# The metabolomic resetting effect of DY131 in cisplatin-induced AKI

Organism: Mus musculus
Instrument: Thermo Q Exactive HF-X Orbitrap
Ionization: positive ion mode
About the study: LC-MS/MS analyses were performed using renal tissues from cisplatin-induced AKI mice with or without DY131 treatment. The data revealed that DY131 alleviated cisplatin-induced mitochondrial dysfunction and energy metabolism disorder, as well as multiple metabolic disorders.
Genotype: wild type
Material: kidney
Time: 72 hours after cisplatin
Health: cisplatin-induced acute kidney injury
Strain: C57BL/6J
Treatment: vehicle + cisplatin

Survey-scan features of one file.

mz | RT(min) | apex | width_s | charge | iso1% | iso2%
70.1 | 5.11 | 4.6e4 | 9 | - | - | -
138.1 | 5.13 | 2.6e5 | 5 | - | - | -
307.0 | 5.13 | 2.0e5 | 4 | - | - | -
236.1 | 5.13 | 1.3e5 | 4 | - | - | -
268.1 | 5.13 | 9.6e4 | 4 | - | - | -
159.0 | 5.13 | 8.1e4 | 4 | - | - | -
156.1 | 5.13 | 4.5e4 | 4 | - | - | -
142.1 | 5.13 | 4.2e4 | 13 | - | - | -
160.1 | 5.13 | 3.7e4 | 6 | - | - | -
122.1 | 5.14 | 2.4e5 | 17 | - | - | -
223.1 | 5.14 | 1.4e5 | 19 | - | - | -
285.1 | 5.14 | 1.2e5 | 4 | - | - | -
110.1 | 5.14 | 4.4e4 | 9 | - | - | -
194.2 | 5.14 | 4.0e4 | 8 | - | - | -
450.1 | 5.14 | 2.1e4 | 7 | - | - | -
204.1 | 5.14 | 2.0e4 | 5 | - | - | -
101.1 | 5.16 | 1.7e5 | 14 | - | - | -
212.1 | 5.16 | 1.6e5 | 6 | - | - | -
215.1 | 5.16 | 1.3e5 | 3 | - | - | -
434.1 | 5.16 | 5.2e4 | 8 | - | - | -
175.0 | 5.16 | 4.8e4 | 8 | - | - | -
232.1 | 5.16 | 3.2e4 | 7 | - | - | -
260.1 | 5.17 | 2.7e5 | 5 | - | - | -
180.0 | 5.17 | 5.5e4 | 5 | - | - | -
309.1 | 5.17 | 2.8e4 | 8 | - | - | -
275.1 | 5.17 | 1.4e4 | 7 | - | - | -
217.1 | 5.19 | 1.6e5 | 4 | - | - | -
210.0 | 5.19 | 3.8e4 | 7 | - | - | -
74.1 | 5.19 | 3.5e4 | 13 | - | - | -
231.1 | 5.19 | 2.4e4 | 5 | - | - | -
144.1 | 5.21 | 1.1e5 | 5 | - | - | -
307.0 | 5.21 | 8.3e4 | 5 | - | - | -
227.1 | 5.21 | 4.4e4 | 5 | - | - | -
153.1 | 5.22 | 3.5e5 | 4 | - | - | -
203.1 | 5.22 | 1.1e5 | 6 | - | - | -
279.0 | 5.22 | 9.3e4 | 5 | - | - | -
359.1 | 5.22 | 6.9e4 | 5 | - | - | -
305.1 | 5.22 | 4.3e4 | 5 | - | - | -
188.2 | 5.22 | 2.5e4 | 9 | - | - | -
145.0 | 5.24 | 3.4e5 | 24 | - | - | -
320.1 | 5.24 | 1.0e5 | 4 | - | - | -
260.1 | 5.25 | 1.7e5 | 10 | - | - | -
270.0 | 5.28 | 3.3e5 | 5 | - | - | -
628.1 | 5.28 | 2.8e5 | 5 | - | - | -
1001.1 | 5.28 | 2.0e5 | 4 | - | - | -
94.1 | 5.28 | 1.4e5 | 6 | - | - | -
387.0 | 5.28 | 1.0e5 | 6 | - | - | -
503.1 | 5.30 | 4.0e5 | 3 | - | - | -
1018.1 | 5.30 | 3.4e5 | 4 | - | - | -
330.0 | 5.30 | 3.1e5 | 8 | - | - | -
813.6 | 5.30 | 2.4e5 | 4 | - | - | -
582.5 | 5.30 | 1.1e5 | 5 | - | - | -
395.0 | 5.31 | 3.5e5 | 6 | 1 | 40 | -
157.1 | 5.31 | 2.1e5 | 6 | - | - | -
155.1 | 5.31 | 1.9e5 | 22 | - | - | -
154.0 | 5.31 | 1.6e5 | 7 | - | - | -
287.0 | 5.31 | 1.1e5 | 6 | - | - | -
387.6 | 5.31 | 4.6e4 | 5 | - | - | -
262.1 | 5.33 | 2.1e5 | 5 | - | - | -
269.1 | 5.33 | 2.0e5 | 4 | - | - | -
106.1 | 5.34 | 1.8e5 | 4 | - | - | -
101.1 | 5.34 | 1.3e5 | 14 | - | - | -
237.0 | 5.34 | 5.9e4 | 5 | - | - | -
202.1 | 5.34 | 4.8e4 | 5 | - | - | -
83.1 | 5.36 | 1.7e5 | 34 | - | - | -
303.1 | 5.36 | 4.1e4 | 4 | - | - | -
241.1 | 5.37 | 1.2e5 | 5 | - | - | -
100.1 | 5.37 | 1.2e5 | 30 | - | - | -
334.0 | 5.37 | 8.6e4 | 4 | - | - | -
302.2 | 5.37 | 7.9e4 | 5 | - | - | -
148.1 | 5.39 | 3.5e5 | 5 | - | - | -
159.1 | 5.39 | 2.6e5 | 5 | - | - | -
263.1 | 5.39 | 2.6e5 | 9 | - | - | -
271.2 | 5.39 | 8.7e4 | 6 | - | - | -
407.1 | 5.39 | 8.3e4 | 7 | - | - | -
359.1 | 5.39 | 7.2e4 | 6 | - | - | -
257.1 | 5.39 | 4.6e4 | 7 | - | - | -
244.1 | 5.40 | 2.7e5 | 5 | - | - | -
219.0 | 5.40 | 2.7e5 | 5 | - | - | -
228.1 | 5.40 | 1.4e5 | 5 | - | - | -
279.0 | 5.40 | 1.3e5 | 8 | - | - | -
391.1 | 5.40 | 1.2e5 | 5 | - | - | -
383.1 | 5.40 | 9.1e4 | 4 | - | - | -
344.0 | 5.40 | 8.8e4 | 7 | - | - | -
129.1 | 5.40 | 8.2e4 | 13 | - | - | -
344.2 | 5.40 | 7.6e4 | 10 | - | - | -
194.2 | 5.40 | 5.7e4 | 6 | - | - | -
259.1 | 5.40 | 5.6e4 | 11 | - | - | -
247.1 | 5.40 | 4.6e4 | 13 | - | - | -
323.0 | 5.40 | 4.2e4 | 5 | - | - | -
156.1 | 5.40 | 2.3e4 | 5 | - | - | -
310.1 | 5.42 | 1.4e5 | 18 | - | - | -
434.1 | 5.42 | 6.3e4 | 6 | - | - | -
158.1 | 5.42 | 5.5e4 | 8 | - | - | -
332.0 | 5.42 | 5.1e4 | 11 | - | - | -
128.1 | 5.44 | 2.2e5 | 8 | - | - | -
304.2 | 5.44 | 1.5e5 | 8 | - | - | -
175.0 | 5.44 | 6.1e4 | 9 | - | - | -
201.0 | 5.44 | 4.5e4 | 7 | - | - | -
215.1 | 5.44 | 4.0e4 | 8 | - | - | -
91.1 | 5.45 | 1.3e5 | 4 | - | - | -
256.3 | 5.45 | 7.4e4 | 7 | - | - | -
261.1 | 5.47 | 6.5e4 | 9 | - | - | -
195.0 | 5.47 | 6.3e4 | 12 | - | - | -
288.3 | 5.47 | 5.0e4 | 11 | - | - | -
203.3 | 5.48 | 2.8e5 | 5 | - | - | -
139.1 | 5.48 | 5.0e4 | 6 | - | - | -
430.2 | 5.48 | 2.5e4 | 8 | - | - | -
128.1 | 5.50 | 2.4e5 | 5 | - | - | -
277.1 | 5.50 | 2.0e5 | 7 | - | - | -
98.1 | 5.50 | 1.8e5 | 6 | - | - | -
146.1 | 5.50 | 5.0e4 | 13 | - | - | -
84.1 | 5.51 | 3.9e5 | 5 | - | - | -
184.1 | 5.51 | 3.9e5 | 6 | - | - | -
314.9 | 5.51 | 1.5e5 | 6 | - | - | -
125.1 | 5.51 | 9.0e4 | 16 | - | - | -
200.0 | 5.51 | 8.5e4 | 12 | - | - | -
246.1 | 5.51 | 6.2e4 | 6 | - | - | -
157.1 | 5.53 | 2.3e5 | 4 | - | - | -
255.1 | 5.53 | 2.1e5 | 4 | - | - | -
174.1 | 5.53 | 1.8e5 | 6 | - | - | -
70.1 | 5.53 | 6.4e4 | 7 | - | - | -
75.1 | 5.53 | 5.5e4 | 6 | - | - | -
254.2 | 5.54 | 5.2e4 | 4 | - | - | -
189.1 | 5.56 | 3.4e5 | 9 | - | - | -
227.0 | 5.56 | 2.1e5 | 4 | - | - | -
265.0 | 5.57 | 3.6e5 | 3 | - | - | -
156.0 | 5.57 | 3.5e5 | 4 | - | - | -
194.0 | 5.57 | 3.1e5 | 5 | - | - | -
387.9 | 5.57 | 1.9e5 | 5 | - | - | -
140.1 | 5.57 | 1.1e5 | 14 | - | - | -
222.9 | 5.57 | 1.0e5 | 9 | - | - | -
190.0 | 5.57 | 9.8e4 | 9 | - | - | -
267.0 | 5.57 | 5.5e4 | 4 | - | - | -
232.9 | 5.57 | 4.8e4 | 5 | - | - | -
184.9 | 5.59 | 2.4e5 | 5 | - | - | -
378.8 | 5.59 | 1.5e5 | 5 | - | - | -
282.9 | 5.59 | 1.4e5 | 6 | - | - | -
279.0 | 5.59 | 1.4e5 | 7 | - | - | -
202.0 | 5.59 | 1.3e5 | 9 | - | - | -
192.9 | 5.61 | 3.8e5 | 4 | - | - | -
316.9 | 5.61 | 3.6e5 | 6 | - | - | -
280.9 | 5.61 | 2.4e5 | 5 | - | - | -
388.9 | 5.61 | 1.7e5 | 5 | - | - | -
804.7 | 5.61 | 1.7e5 | 5 | - | - | -
380.8 | 5.61 | 1.2e5 | 5 | - | - | -
706.7 | 5.61 | 8.1e4 | 5 | - | - | -
376.9 | 5.61 | 6.7e4 | 11 | - | - | -
80.0 | 5.62 | 4.0e5 | 7 | - | - | -
728.8 | 5.62 | 3.7e5 | 3 | - | - | -
962.7 | 5.62 | 3.7e5 | 5 | - | - | -
472.8 | 5.62 | 3.5e5 | 5 | - | - | -
1018.7 | 5.62 | 3.5e5 | 4 | - | - | -
112.9 | 5.62 | 3.3e5 | 6 | - | - | -
570.8 | 5.62 | 3.1e5 | 5 | - | - | -
434.9 | 5.62 | 3.0e5 | 4 | - | - | -
584.8 | 5.62 | 3.0e5 | 5 | - | - | -
1020.7 | 5.62 | 2.8e5 | 4 | - | - | -
318.9 | 5.62 | 2.1e5 | 5 | - | - | -
964.7 | 5.62 | 1.8e5 | 4 | - | - | -
586.8 | 5.62 | 1.6e5 | 5 | - | - | -
768.7 | 5.62 | 1.6e5 | 5 | - | - | -
866.7 | 5.62 | 1.3e5 | 4 | - | - | -
220.9 | 5.62 | 1.3e5 | 5 | - | - | -
233.9 | 5.62 | 9.4e4 | 5 | - | - | -
486.8 | 5.64 | 3.7e5 | 5 | - | - | -
392.9 | 5.64 | 3.1e5 | 7 | - | - | -
294.9 | 5.64 | 2.8e5 | 12 | - | - | -
218.9 | 5.64 | 2.5e5 | 10 | - | - | -
806.7 | 5.64 | 1.2e5 | 5 | - | - | -
394.9 | 5.64 | 8.3e4 | 6 | - | - | -
150.9 | 5.64 | 7.7e4 | 7 | - | - | -
82.0 | 5.64 | 6.4e4 | 6 | - | - | -
608.7 | 5.65 | 1.8e5 | 6 | - | - | -
274.9 | 5.65 | 1.5e5 | 8 | - | - | -
414.8 | 5.65 | 7.1e4 | 8 | - | - | -
330.8 | 5.67 | 2.3e5 | 8 | - | - | -
412.8 | 5.67 | 1.4e5 | 6 | - | - | -
140.0 | 5.67 | 1.4e5 | 6 | - | - | -
377.0 | 5.67 | 6.1e4 | 3 | - | - | -
314.8 | 5.68 | 2.7e5 | 4 | - | - | -
242.1 | 5.68 | 2.5e5 | 3 | - | - | -
370.8 | 5.68 | 1.3e5 | 3 | - | - | -
452.7 | 5.68 | 6.7e4 | 3 | - | - | -
276.8 | 5.68 | 6.2e4 | 4 | - | - | -
160.9 | 5.70 | 3.1e5 | 13 | - | - | -
119.1 | 5.70 | 1.6e5 | 10 | - | - | -
167.1 | 5.70 | 7.6e4 | 18 | - | - | -
256.3 | 5.70 | 4.9e4 | 4 | - | - | -
225.2 | 5.70 | 4.2e4 | 5 | - | - | -
350.9 | 5.70 | 3.9e4 | 5 | - | - | -
162.9 | 5.70 | 3.9e4 | 8 | - | - | -
147.0 | 5.71 | 3.1e5 | 5 | - | - | -
159.1 | 5.71 | 8.2e4 | 11 | - | - | -
189.1 | 5.71 | 7.8e4 | 4 | - | - | -
142.1 | 5.71 | 3.4e4 | 16 | - | - | -
196.0 | 5.71 | 2.4e4 | 16 | - | - | -
194.1 | 5.71 | 2.3e4 | 5 | - | - | -
127.1 | 5.73 | 3.3e5 | 7 | - | - | -
164.1 | 5.73 | 3.1e5 | 4 | - | - | -
